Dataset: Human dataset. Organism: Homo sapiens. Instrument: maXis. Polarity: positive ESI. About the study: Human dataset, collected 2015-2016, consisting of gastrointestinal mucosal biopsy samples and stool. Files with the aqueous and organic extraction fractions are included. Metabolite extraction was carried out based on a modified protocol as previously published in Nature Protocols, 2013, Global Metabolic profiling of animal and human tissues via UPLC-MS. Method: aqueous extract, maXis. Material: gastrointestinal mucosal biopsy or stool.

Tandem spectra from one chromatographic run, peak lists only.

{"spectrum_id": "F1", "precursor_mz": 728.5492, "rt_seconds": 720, "ions": [[111.1117, 13], [131.1001, 14], [133.0798, 14], [169.1870, 38], [175.1214, 16], [177.1029, 45], [213.2117, 15], [257.2345, 100], [301.2603, 21], [403.3221, 18]]}

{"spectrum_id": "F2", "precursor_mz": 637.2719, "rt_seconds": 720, "ions": [[147.1090, 16], [337.0049, 46], [393.0660, 43], [394.0701, 18], [469.0916, 10], [525.1510, 60], [526.1548, 14], [581.2125, 100], [582.2126, 41], [637.2689, 33]]}

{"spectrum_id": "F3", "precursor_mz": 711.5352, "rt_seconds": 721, "ions": [[111.1108, 17], [113.1294, 23], [117.0854, 30], [131.1036, 29], [133.0775, 22], [169.1906, 29], [177.1053, 68], [213.2116, 58], [240.0606, 14], [257.2398, 100]]}

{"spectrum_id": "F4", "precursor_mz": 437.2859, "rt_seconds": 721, "ions": [[94.9866, 6], [112.9960, 85], [139.0098, 4], [169.0203, 100], [170.0242, 7]]}

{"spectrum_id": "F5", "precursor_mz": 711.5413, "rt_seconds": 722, "ions": [[117.0881, 19], [127.1454, 22], [133.0818, 43], [169.1914, 45], [175.1306, 23], [177.1076, 79], [178.1092, 19], [213.2132, 29], [257.2391, 100], [301.2645, 18]]}

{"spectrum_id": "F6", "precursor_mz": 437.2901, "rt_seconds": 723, "ions": [[112.9972, 79], [169.0218, 100], [170.0254, 8]]}

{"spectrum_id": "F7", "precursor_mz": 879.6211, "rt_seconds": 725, "ions": [[117.0918, 2], [133.0801, 2], [161.1149, 2], [177.1097, 2], [213.2205, 2], [257.2470, 2], [439.2933, 1], [475.2665, 2], [875.7090, 2], [879.6205, 100]]}

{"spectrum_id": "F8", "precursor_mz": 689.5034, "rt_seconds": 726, "ions": [[155.1041, 1], [170.1937, 1], [177.0820, 1], [225.0855, 1], [247.9197, 1], [354.3185, 1], [532.1346, 1], [679.6712, 1], [687.4086, 1], [689.5026, 100]]}

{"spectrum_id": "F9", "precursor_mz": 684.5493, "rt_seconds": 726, "ions": [[113.1340, 29], [117.0884, 27], [133.0827, 25], [169.1910, 100], [175.1303, 28], [191.1253, 32], [213.2178, 62], [257.2449, 30], [301.2671, 90], [359.3138, 18]]}

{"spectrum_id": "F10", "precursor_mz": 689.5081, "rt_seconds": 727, "ions": [[169.1939, 1], [170.1965, 1], [177.1122, 1], [184.0744, 2], [192.9863, 1], [213.2132, 1], [285.0958, 1], [327.2301, 1], [422.3538, 1], [689.5078, 100]]}

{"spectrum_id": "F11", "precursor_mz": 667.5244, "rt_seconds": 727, "ions": [[131.0662, 8], [135.1043, 9], [169.1928, 41], [170.1965, 8], [175.1299, 22], [213.2182, 29], [214.2240, 9], [301.2754, 15], [622.0204, 100], [623.0214, 14]]}

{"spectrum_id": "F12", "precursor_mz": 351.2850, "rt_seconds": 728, "ions": [[93.0718, 12], [107.0863, 13], [121.0994, 16], [133.1019, 22], [149.1303, 20], [179.1383, 14], [230.1422, 12], [305.2812, 12], [333.2737, 23], [351.2833, 100]]}

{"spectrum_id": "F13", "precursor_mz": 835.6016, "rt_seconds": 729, "ions": [[111.1197, 3], [133.0840, 2], [176.1066, 1], [214.2247, 1], [221.1315, 2], [306.0806, 1], [346.3277, 1], [449.9964, 1], [509.1989, 2], [835.6039, 100]]}

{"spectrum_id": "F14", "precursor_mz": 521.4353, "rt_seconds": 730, "ions": [[113.0002, 77], [117.0885, 65], [127.1484, 66], [169.1911, 100], [213.2177, 65], [333.1796, 78], [363.1696, 89], [377.2216, 63], [389.2575, 62], [419.2264, 70]]}

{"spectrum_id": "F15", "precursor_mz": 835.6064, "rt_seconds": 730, "ions": [[133.0660, 1], [169.1954, 2], [177.1097, 2], [184.0704, 1], [213.2211, 1], [257.2436, 1], [258.2462, 1], [302.2777, 1], [448.3849, 1], [835.6074, 100]]}

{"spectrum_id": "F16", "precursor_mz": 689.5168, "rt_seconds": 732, "ions": [[302.2744, 1], [689.5162, 100]]}

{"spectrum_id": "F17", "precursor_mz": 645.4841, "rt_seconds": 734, "ions": [[112.9960, 3], [124.0775, 2], [144.0774, 2], [151.0423, 2], [152.0358, 2], [332.9013, 2], [426.4280, 2], [457.2501, 2], [643.5714, 2], [645.4809, 100]]}

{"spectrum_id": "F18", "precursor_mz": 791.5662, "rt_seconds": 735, "ions": [[184.0704, 3], [302.2663, 2], [356.0034, 1], [452.2570, 1], [459.2806, 2], [542.7730, 1], [605.5402, 2], [606.5291, 2], [788.5899, 2], [791.5657, 100]]}

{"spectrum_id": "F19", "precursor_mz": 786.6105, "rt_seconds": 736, "ions": [[113.1296, 18], [131.1056, 18], [169.1917, 36], [177.1080, 54], [184.0718, 24], [213.2126, 26], [257.2429, 100], [258.2437, 30], [301.2645, 31], [786.5989, 24]]}

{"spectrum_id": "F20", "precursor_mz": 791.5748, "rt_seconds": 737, "ions": [[133.0835, 1], [177.1105, 1], [184.0689, 4], [257.2458, 1], [258.2420, 1], [286.9766, 1], [300.9984, 1], [429.2820, 1], [605.5379, 1], [791.5748, 100]]}

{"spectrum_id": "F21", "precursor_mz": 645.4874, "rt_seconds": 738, "ions": [[169.0332, 1], [257.2559, 1], [645.4885, 100]]}

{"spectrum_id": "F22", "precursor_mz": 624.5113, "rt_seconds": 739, "ions": [[393.9702, 4], [455.9872, 5], [477.9893, 6], [540.0042, 14], [558.0142, 5], [622.0280, 100]]}

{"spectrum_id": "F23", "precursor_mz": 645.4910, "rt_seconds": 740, "ions": [[645.3762, 1], [645.4911, 100], [645.6412, 1]]}

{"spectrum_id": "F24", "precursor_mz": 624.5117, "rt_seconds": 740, "ions": [[393.9715, 5], [455.9911, 5], [475.9939, 4], [477.9919, 9], [540.0062, 18], [558.0142, 5], [622.0290, 100]]}

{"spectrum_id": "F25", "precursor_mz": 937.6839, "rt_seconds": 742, "ions": [[133.0843, 2], [220.1376, 2], [221.1396, 2], [257.2438, 2], [460.2820, 2], [475.2812, 2], [498.2480, 2], [501.3044, 3], [933.7337, 2], [937.6810, 100]]}

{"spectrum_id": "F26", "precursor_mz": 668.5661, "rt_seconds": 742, "ions": [[111.1251, 13], [131.1074, 11], [173.1221, 9], [257.2498, 12], [258.2577, 14], [315.2896, 9], [540.0222, 8], [622.0311, 100], [623.0373, 29], [668.5603, 11]]}

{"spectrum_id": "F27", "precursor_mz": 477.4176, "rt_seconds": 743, "ions": [[113.0025, 23], [169.0290, 37], [251.0480, 45], [307.1132, 36], [341.3128, 41], [342.3108, 27], [363.1736, 33], [367.3212, 20], [449.2383, 20], [475.2809, 100]]}

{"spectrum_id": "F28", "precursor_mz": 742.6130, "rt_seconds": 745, "ions": [[117.0940, 29], [169.1980, 76], [175.1328, 56], [184.0755, 46], [191.1305, 42], [213.2239, 100], [257.2482, 44], [301.2774, 99], [359.3182, 39], [742.6111, 45]]}

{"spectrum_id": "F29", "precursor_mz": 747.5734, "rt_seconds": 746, "ions": [[118.1002, 1], [169.1956, 1], [184.0762, 4], [186.0773, 1], [213.2258, 1], [303.2745, 1], [425.2946, 2], [481.3159, 2], [745.3167, 1], [747.5704, 100]]}

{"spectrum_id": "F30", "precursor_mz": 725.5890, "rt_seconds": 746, "ions": [[117.0931, 41], [169.1978, 100], [175.1342, 27], [177.1131, 20], [191.1329, 18], [213.2251, 64], [257.2548, 20], [301.2809, 58], [302.2804, 25], [359.3241, 17]]}

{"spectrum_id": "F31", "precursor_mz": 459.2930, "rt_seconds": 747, "ions": [[113.0045, 20], [134.9866, 23], [135.9303, 20], [169.0254, 22], [187.0345, 13], [191.0125, 97], [365.3090, 26], [367.3285, 18], [457.2893, 15], [459.2904, 100]]}

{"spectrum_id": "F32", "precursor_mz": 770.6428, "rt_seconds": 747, "ions": [[133.0882, 42], [169.1987, 67], [175.1385, 44], [177.1163, 41], [184.0755, 100], [191.1286, 44], [213.2252, 52], [257.2479, 96], [301.2793, 77], [770.6400, 58]]}

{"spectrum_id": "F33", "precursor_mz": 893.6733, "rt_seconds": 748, "ions": [[169.0303, 3], [175.1372, 2], [213.2220, 2], [301.2804, 2], [302.2865, 2], [459.2943, 4], [461.3231, 2], [481.2883, 2], [889.7228, 2], [893.6732, 100]]}

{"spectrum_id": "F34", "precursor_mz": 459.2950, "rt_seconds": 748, "ions": [[113.0017, 12], [119.0866, 11], [127.1188, 9], [134.9843, 19], [158.9907, 11], [169.0319, 19], [191.0132, 31], [365.3168, 9], [367.3240, 15], [459.2955, 100]]}

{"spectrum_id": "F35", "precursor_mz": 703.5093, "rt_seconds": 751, "ions": [[104.1071, 1], [184.0660, 3], [197.2264, 1], [257.2288, 1], [268.2472, 1], [286.2662, 1], [357.2032, 1], [431.2361, 1], [549.5313, 1], [703.5081, 100]]}

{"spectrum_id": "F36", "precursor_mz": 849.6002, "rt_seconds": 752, "ions": [[117.0872, 1], [169.1882, 3], [197.2222, 1], [257.2427, 1], [258.2433, 1], [265.1569, 1], [409.2527, 1], [439.3067, 1], [461.2677, 1], [849.6003, 100]]}

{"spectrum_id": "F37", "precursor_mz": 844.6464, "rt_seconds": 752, "ions": [[117.0873, 36], [133.0827, 44], [169.1908, 42], [177.1075, 74], [197.2210, 26], [257.2386, 100], [258.2426, 40], [285.2650, 42], [301.2610, 32], [844.6354, 37]]}

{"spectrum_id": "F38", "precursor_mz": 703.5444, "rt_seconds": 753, "ions": [[139.9711, 1], [149.1013, 1], [184.0194, 1], [184.0784, 3], [198.0385, 1], [198.2309, 1], [257.2511, 1], [258.2527, 1], [583.7988, 1], [703.5439, 100]]}

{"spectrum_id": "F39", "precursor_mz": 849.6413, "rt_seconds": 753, "ions": [[131.1086, 1], [133.0874, 1], [169.0306, 1], [177.1167, 2], [184.0744, 1], [257.2522, 3], [403.3559, 2], [473.2591, 1], [494.2446, 1], [849.6418, 100]]}

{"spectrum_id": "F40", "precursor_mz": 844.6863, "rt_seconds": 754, "ions": [[131.1100, 25], [133.0906, 16], [169.1974, 24], [177.1160, 32], [213.2245, 16], [235.1619, 21], [257.2520, 100], [301.2754, 23], [403.3430, 16], [844.6876, 35]]}

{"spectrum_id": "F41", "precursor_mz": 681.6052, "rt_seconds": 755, "ions": [[111.1284, 23], [113.1419, 28], [131.1176, 48], [147.1157, 48], [169.2070, 48], [170.2135, 25], [213.2432, 50], [257.2692, 100], [315.3124, 55], [373.3631, 30]]}

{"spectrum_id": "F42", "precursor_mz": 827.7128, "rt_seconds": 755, "ions": [[117.1006, 22], [125.1482, 17], [131.1194, 20], [169.2101, 46], [177.1260, 89], [213.2381, 26], [257.2689, 100], [258.2771, 26], [301.3004, 20], [497.3148, 18]]}

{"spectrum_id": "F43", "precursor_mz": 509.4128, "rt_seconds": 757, "ions": [[113.0061, 16], [133.1021, 18], [169.0485, 37], [283.2927, 48], [289.1916, 36], [378.2640, 25], [395.3922, 20], [403.2787, 19], [505.3845, 29], [509.4141, 100]]}

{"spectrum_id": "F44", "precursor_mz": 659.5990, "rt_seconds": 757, "ions": [[134.1080, 5], [177.1342, 4], [253.3031, 3], [321.2831, 3], [321.3787, 3], [333.3227, 3], [351.2950, 3], [459.3245, 3], [626.5928, 3], [659.5977, 100]]}

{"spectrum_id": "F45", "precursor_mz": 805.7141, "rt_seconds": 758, "ions": [[175.1581, 2], [184.1030, 3], [213.2600, 2], [266.9881, 2], [285.3077, 2], [299.1786, 2], [339.3329, 2], [341.3531, 2], [475.3600, 2], [805.7108, 100]]}

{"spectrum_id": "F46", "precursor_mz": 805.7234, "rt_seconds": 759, "ions": [[169.0518, 1], [242.9880, 1], [247.1711, 1], [285.3145, 1], [299.1828, 1], [301.3308, 2], [475.3604, 1], [476.3312, 1], [801.7601, 1], [805.7240, 100]]}

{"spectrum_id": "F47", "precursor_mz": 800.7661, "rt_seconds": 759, "ions": [[133.1066, 50], [155.2013, 40], [169.2201, 100], [175.1591, 78], [177.1362, 37], [213.2546, 70], [257.2846, 43], [301.3188, 99], [329.3535, 55], [800.7725, 48]]}

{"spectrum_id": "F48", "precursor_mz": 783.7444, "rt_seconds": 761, "ions": [[117.1096, 24], [131.1300, 26], [133.1068, 40], [175.1583, 29], [184.1020, 100], [191.1555, 30], [213.2545, 83], [257.2863, 62], [301.3224, 58], [459.3571, 24]]}

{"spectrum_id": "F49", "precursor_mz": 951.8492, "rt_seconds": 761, "ions": [[117.1129, 1], [177.1424, 2], [187.0678, 1], [204.1156, 1], [301.3135, 2], [475.3690, 2], [480.4086, 1], [497.3453, 2], [501.2658, 1], [951.8467, 100]]}

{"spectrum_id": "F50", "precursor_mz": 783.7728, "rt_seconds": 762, "ions": [[113.1553, 62], [133.1138, 68], [175.1659, 41], [184.1099, 100], [191.1655, 34], [213.2638, 87], [214.2674, 41], [257.2982, 35], [301.3333, 73], [302.3321, 40]]}

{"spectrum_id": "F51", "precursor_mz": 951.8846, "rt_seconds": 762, "ions": [[135.1328, 3], [177.1531, 2], [213.2633, 2], [214.2681, 2], [221.1852, 2], [301.3316, 2], [302.3344, 2], [947.9759, 2], [948.9415, 2], [951.8786, 100]]}

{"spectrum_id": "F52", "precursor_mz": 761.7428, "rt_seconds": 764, "ions": [[125.0266, 4], [184.1141, 100], [185.1177, 10], [761.7394, 73]]}

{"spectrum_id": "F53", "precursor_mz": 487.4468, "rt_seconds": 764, "ions": [[102.0902, 16], [113.0235, 15], [117.1192, 19], [133.1105, 23], [173.1435, 15], [177.1386, 18], [355.3239, 19], [359.2997, 15], [389.3290, 19], [487.4514, 100]]}

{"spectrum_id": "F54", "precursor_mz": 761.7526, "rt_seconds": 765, "ions": [[184.1168, 100], [185.1207, 7], [761.7532, 94]]}

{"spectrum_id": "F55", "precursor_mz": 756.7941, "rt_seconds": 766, "ions": [[111.1466, 10], [161.1607, 10], [177.1515, 13], [184.1166, 100], [235.2104, 12], [257.3087, 9], [285.3406, 19], [315.3625, 10], [431.4823, 8], [756.8041, 14]]}

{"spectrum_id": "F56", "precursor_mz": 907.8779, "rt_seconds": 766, "ions": [[133.1252, 2], [151.1112, 2], [169.0649, 2], [257.3033, 3], [258.3086, 3], [341.3778, 2], [473.3813, 3], [475.3827, 3], [905.6956, 2], [907.8792, 100]]}

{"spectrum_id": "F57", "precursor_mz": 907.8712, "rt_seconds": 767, "ions": [[169.0609, 3], [257.3029, 2], [258.2985, 2], [302.3452, 1], [341.3834, 2], [457.3738, 2], [475.3872, 1], [581.3365, 2], [903.9347, 2], [907.8711, 100]]}

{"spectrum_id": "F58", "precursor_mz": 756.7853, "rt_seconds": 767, "ions": [[117.1162, 13], [161.1508, 7], [175.1745, 11], [177.1530, 8], [184.1160, 100], [213.2728, 7], [257.3024, 19], [285.3411, 15], [315.3559, 20], [316.3651, 11]]}

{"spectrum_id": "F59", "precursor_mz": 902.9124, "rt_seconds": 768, "ions": [[161.1553, 28], [169.0635, 28], [177.1521, 47], [213.2694, 31], [257.3058, 100], [285.3446, 42], [301.3428, 42], [345.3749, 29], [403.4323, 42], [902.9060, 54]]}

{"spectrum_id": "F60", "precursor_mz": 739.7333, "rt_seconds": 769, "ions": [[113.1540, 21], [117.1158, 29], [133.1081, 24], [141.1880, 21], [147.1275, 28], [184.1085, 100], [185.1092, 28], [257.2986, 27], [315.3493, 25], [736.7141, 27]]}
